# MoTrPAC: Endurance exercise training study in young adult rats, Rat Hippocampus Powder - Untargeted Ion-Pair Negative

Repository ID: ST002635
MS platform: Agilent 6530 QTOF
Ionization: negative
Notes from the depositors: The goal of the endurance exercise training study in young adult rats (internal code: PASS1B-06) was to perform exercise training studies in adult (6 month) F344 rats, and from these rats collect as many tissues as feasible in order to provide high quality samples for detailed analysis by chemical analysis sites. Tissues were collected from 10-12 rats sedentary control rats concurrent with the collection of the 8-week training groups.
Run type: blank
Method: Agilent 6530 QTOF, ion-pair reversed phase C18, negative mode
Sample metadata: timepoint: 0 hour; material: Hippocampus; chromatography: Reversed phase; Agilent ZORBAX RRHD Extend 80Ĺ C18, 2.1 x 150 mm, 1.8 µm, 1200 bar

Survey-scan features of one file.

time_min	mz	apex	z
15.34	1152.161	2.5e3	1
15.34	1067.186	2.4e3	1
15.34	636.351	2.3e3	1
15.36	146.966	1.9e4	-
15.44	583.337	8.3e3	1
15.46	580.361	4.7e3	-
15.46	668.315	2.3e3	-
15.47	392.975	2.9e3	-
15.52	253.217	6.2e3	1
15.52	338.195	2.7e3	-
15.54	335.220	3.3e3	-
15.54	241.217	2.3e3	-
15.57	473.283	6.0e4	1
15.57	558.261	4.6e3	-
15.57	737.487	4.6e3	1
15.57	385.236	3.5e3	1
15.59	303.233	1.1e4	1
15.59	388.210	4.4e3	1
15.67	279.232	9.3e3	1
15.67	361.235	3.7e3	1
15.67	364.210	3.1e3	-
15.87	826.787	8.6e3	1
15.87	1166.696	7.8e3	-
15.89	390.312	2.1e3	-
15.97	562.360	2.9e3	1
16.02	582.378	6.9e3	1
16.04	585.352	1.1e4	1
16.05	585.529	3.1e3	1
16.07	255.233	7.9e4	1
16.07	337.236	2.1e4	1
16.07	340.211	1.8e4	1
16.07	533.455	1.4e4	1
16.07	422.214	9.5e3	1
16.07	511.473	9.4e3	1
16.07	504.217	4.9e3	1
16.07	615.458	4.2e3	1
16.07	425.189	3.7e3	1
16.07	618.433	3.6e3	1
16.07	501.242	3.3e3	1
16.07	586.220	2.5e3	1
16.07	583.246	2.2e3	1
16.09	419.239	7.8e3	1
16.09	507.192	2.8e3	-
16.20	281.248	1.7e4	1
16.20	363.251	5.3e3	1
16.20	448.229	3.1e3	1
16.20	445.254	2.3e3	-
16.22	366.226	4.7e3	1
16.27	996.742	9.3e3	-
16.32	269.249	2.1e3	-
16.34	911.764	8.5e3	-
16.40	443.247	2.1e3	1
16.44	470.261	8.2e3	1
16.45	982.992	3.5e5	1
16.45	980.017	1.6e5	1
16.45	467.286	2.2e3	-
16.49	1081.719	8.5e3	-
16.52	978.594	3.1e4	1
16.52	915.599	2.7e4	1
16.65	571.854	7.0e3	-
16.67	741.809	8.8e3	-
16.74	417.322	3.6e3	1
16.79	544.280	2.3e3	-
16.89	762.540	4.9e3	-
16.94	387.026	4.6e3	-
16.97	124.984	2.7e4	-
16.97	472.004	5.1e3	-
17.02	613.560	2.3e3	1
17.04	453.219	5.4e3	1
17.04	529.273	3.7e3	1
17.04	951.897	3.6e3	-
17.05	283.264	1.2e5	1
17.05	365.267	2.9e4	1
17.05	368.242	2.4e4	1
17.05	589.518	1.7e4	1
17.05	567.535	1.1e4	1
17.05	447.270	1.0e4	1
17.05	450.245	1.0e4	1
17.05	532.248	4.9e3	1
17.05	671.521	4.8e3	-
17.05	674.496	4.4e3	1
17.05	535.222	3.8e3	1
17.05	952.899	3.5e3	1
17.22	763.583	3.4e3	-
17.23	409.311	4.5e3	1
17.27	849.534	8.9e3	-
17.27	788.615	4.7e3	-
17.28	730.620	1.5e4	-
17.32	727.591	1.1e4	-
17.33	764.556	3.2e4	-
17.33	668.627	5.0e3	-
17.38	811.600	5.0e3	-
17.42	667.625	1.0e4	-
17.42	727.642	7.4e3	1
17.42	728.594	7.3e3	-
17.43	787.612	7.5e3	-
17.48	808.598	4.0e4	1
17.48	761.581	2.0e4	-
17.48	765.559	1.5e4	-
17.48	850.537	5.2e3	-
